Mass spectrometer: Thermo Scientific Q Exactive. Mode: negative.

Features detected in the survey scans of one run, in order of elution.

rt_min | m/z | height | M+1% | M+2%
6.45 | 445.321 | 4.3e4 | - | -
6.50 | 151.062 | 7.4e4 | - | -
6.52 | 173.071 | 1.2e5 | - | -
6.55 | 167.998 | 1.6e5 | - | -
6.57 | 205.046 | 4.5e5 | - | -
6.57 | 204.136 | 6.4e4 | - | -
6.59 | 108.045 | 2.2e5 | - | -
6.59 | 227.086 | 1.4e5 | - | -
6.59 | 169.063 | 8.3e4 | - | -
6.59 | 120.045 | 6.6e4 | - | -
6.59 | 345.126 | 6.3e4 | - | -
6.59 | 218.935 | 5.0e4 | - | -
6.62 | 89.035 | 4.5e4 | - | -
6.64 | 171.831 | 4.1e4 | - | -
6.67 | 203.042 | 1.1e5 | - | -
6.67 | 121.053 | 9.7e4 | - | -
6.69 | 236.105 | 2.1e5 | 15 | -
6.69 | 221.154 | 1.4e5 | - | -
6.69 | 167.054 | 1.4e5 | - | -
6.69 | 183.041 | 6.7e4 | - | -
6.69 | 189.036 | 5.8e4 | - | -
6.69 | 640.996 | 4.3e4 | - | -
6.74 | 182.057 | 8.9e4 | - | -
6.74 | 205.039 | 4.4e4 | - | -
6.74 | 153.059 | 4.2e4 | - | -
6.76 | 167.996 | 2.6e5 | - | -
6.76 | 149.997 | 8.1e4 | - | -
6.76 | 136.040 | 6.8e4 | - | -
6.76 | 117.038 | 6.4e4 | - | -
6.76 | 360.120 | 6.0e4 | - | -
6.76 | 203.949 | 5.5e4 | - | -
6.76 | 220.147 | 5.2e4 | - | -
6.76 | 309.170 | 4.3e4 | - | -
6.76 | 332.153 | 4.1e4 | - | -
6.76 | 677.663 | 4.1e4 | 93 | -
6.79 | 89.043 | 1.6e5 | - | -
6.81 | 74.023 | 2.8e5 | - | -
6.81 | 121.032 | 2.0e5 | - | -
6.81 | 173.004 | 1.8e5 | - | -
6.81 | 765.338 | 4.3e4 | - | -
